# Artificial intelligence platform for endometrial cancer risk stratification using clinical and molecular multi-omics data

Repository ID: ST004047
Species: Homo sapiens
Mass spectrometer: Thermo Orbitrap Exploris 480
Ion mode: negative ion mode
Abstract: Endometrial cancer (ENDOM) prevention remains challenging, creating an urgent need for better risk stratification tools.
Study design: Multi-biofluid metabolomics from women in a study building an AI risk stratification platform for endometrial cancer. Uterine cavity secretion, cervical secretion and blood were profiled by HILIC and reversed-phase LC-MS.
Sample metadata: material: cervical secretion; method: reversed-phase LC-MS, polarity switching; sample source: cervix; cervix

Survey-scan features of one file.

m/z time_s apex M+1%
89.024 19 4.4e6 -
89.024 26 4.5e6 -
236.992 35 8.2e6 16
343.037 36 1.1e7 31
359.014 36 1.1e7 22
301.026 36 1.0e7 30
89.024 36 3.7e6 -
201.025 36 7.5e7 12
447.034 37 3.4e7 25
283.028 37 2.3e7 17
365.031 37 2.0e7 23
299.006 37 7.8e6 9
529.037 38 8.3e6 26
545.014 38 7.0e6 22
611.040 38 5.9e6 30
693.043 38 4.6e6 32
463.011 38 1.3e7 18
381.009 38 8.1e6 13
627.017 38 7.8e6 23
709.020 38 6.2e6 28
791.022 38 4.1e6 27
141.017 39 1.8e8 5
387.026 39 9.7e7 11
305.023 39 7.0e7 10
469.029 39 6.6e7 13
551.032 39 5.4e7 16
633.035 39 4.0e7 19
715.038 39 3.4e7 18
223.020 39 2.4e7 7
649.008 39 1.8e7 20
567.006 39 1.7e7 16
731.011 39 1.7e7 -
797.040 39 1.6e7 21
485.003 39 1.3e7 14
403.000 39 9.8e6 13
813.014 39 9.3e6 21
879.043 39 7.9e6 29
895.017 39 7.0e6 21
961.046 39 5.5e6 26
977.020 39 4.4e6 23
320.997 39 3.7e6 -
227.101 40 6.6e6 11
145.098 40 4.0e6 -
362.982 40 2.8e7 9
444.985 40 1.8e7 12
280.979 40 1.7e7 -
168.028 40 1.3e7 -
526.988 40 9.8e6 -
250.031 40 7.2e6 -
608.990 40 6.0e6 -
282.975 40 5.2e6 -
116.972 41 5.5e7 3
256.934 41 8.6e6 -
396.896 41 5.9e6 -
398.893 41 5.4e6 -
258.931 41 5.2e6 -
198.975 41 4.4e6 -
92.928 42 1.2e8 -
94.925 42 7.9e7 -
96.922 42 1.3e7 -
314.893 42 1.3e7 -
316.890 42 1.2e7 -
292.845 42 1.1e7 -
290.848 42 8.1e6 -
232.890 42 6.7e6 -
234.887 42 6.7e6 -
294.842 42 5.1e6 -
210.842 42 5.0e6 -
374.848 42 3.9e6 -
208.845 42 3.9e6 -
318.887 42 3.7e6 -
181.966 42 2.1e7 2
206.010 42 1.1e7 -
170.043 42 7.4e6 -
104.035 42 7.2e6 -
200.054 42 6.7e6 -
179.056 42 5.9e6 7
227.065 42 3.8e6 -
161.994 42 3.7e6 -
124.007 43 1.0e8 2
145.062 43 1.4e7 5
118.051 43 1.0e7 -
88.040 43 1.0e7 -
79.957 43 6.0e6 -
176.010 43 5.8e6 -
203.020 43 5.6e6 -
74.025 43 5.0e6 -
112.052 44 4.2e6 -
215.033 44 4.0e7 7
114.056 44 5.1e6 -
128.035 44 4.5e6 -
221.067 44 4.4e6 -
377.085 45 1.5e8 13
245.043 45 1.3e7 10
256.059 45 8.8e6 9
300.039 45 7.9e6 9
225.986 45 7.1e6 -
152.002 45 5.6e6 -
204.004 45 5.5e6 -
539.138 45 8.9e7 21
146.046 45 4.5e7 5
126.905 45 2.1e7 -
132.030 45 9.7e6 -
87.009 45 6.1e6 -
597.097 45 5.5e6 23
203.104 45 5.2e6 -
195.051 45 5.2e6 -
199.038 45 5.1e6 -
102.056 45 4.6e6 -
92.928 46 8.1e7 -
701.191 46 3.6e7 26
268.801 46 1.6e7 -
270.798 46 1.1e7 -
266.804 46 9.4e6 -
284.775 46 4.9e6 -
759.149 46 4.7e6 31
308.099 46 4.4e6 -
272.795 46 3.8e6 -
286.772 46 3.8e6 -
160.842 47 2.7e7 -
96.922 47 7.8e6 -
217.119 47 5.0e6 -
108.902 47 3.7e6 -
226.996 47 5.9e7 7
142.999 47 8.6e6 -
863.243 47 7.2e6 30
173.009 47 6.0e6 -
116.072 48 5.0e6 -
245.114 49 5.7e6 -
166.018 49 4.6e6 -
187.109 49 5.5e6 -
89.024 50 2.0e9 3
167.021 50 1.9e8 6
251.077 50 1.3e8 10
128.035 50 3.4e7 4
267.073 50 1.4e7 -
279.039 50 1.3e7 -
87.009 50 1.1e7 -
243.062 50 9.6e6 -
540.054 50 9.4e6 20
346.056 50 9.3e6 -
309.036 50 9.0e6 10
135.031 50 8.1e6 -
189.040 50 7.9e6 11
151.026 50 7.8e6 -
147.030 50 6.7e6 -
217.083 50 6.1e6 15
187.042 50 5.6e6 -
71.014 50 4.8e6 -
180.067 50 4.5e6 12
281.036 50 4.4e6 -
335.049 50 4.2e6 -
148.980 50 4.0e6 -
413.130 50 4.0e6 -
160.061 50 3.9e6 -
213.889 50 3.9e6 -
124.015 50 3.8e6 -
855.849 51 1.2e8 21
96.970 51 7.7e6 -
944.887 51 4.4e6 37
95.095 51 3.9e6 -
197.808 51 8.8e7 2
195.811 51 6.8e7 -
201.802 51 7.9e6 -
193.815 51 4.8e6 -
117.019 52 2.7e8 5
73.029 52 4.5e7 3
124.007 52 1.5e7 -
99.009 52 1.1e7 -
174.978 52 8.2e6 -
196.960 52 6.0e6 -
258.146 52 5.3e6 11
231.135 53 3.7e6 13
201.124 53 5.1e6 -
266.804 53 4.1e6 -
96.970 54 1.3e7 -
103.040 55 9.5e6 6
92.928 55 3.3e7 -
162.839 55 2.8e7 3
94.925 55 2.2e7 -
78.959 55 1.1e7 -
134.895 55 4.5e6 -
126.905 56 8.3e6 -
133.014 57 5.6e6 -
87.009 57 5.6e6 -
90.028 58 2.9e7 -
96.970 58 1.4e7 -
78.959 59 9.7e6 -
112.985 59 1.2e8 2
89.024 60 8.6e8 -
133.014 61 4.6e6 -
90.028 63 2.5e7 -
130.087 63 2.3e7 -
92.928 63 1.2e7 -
257.819 66 4.9e6 -
255.822 66 4.4e6 -
89.024 67 4.1e8 -
201.038 67 9.4e6 -
171.027 68 3.8e6 -
90.028 69 9.5e6 -
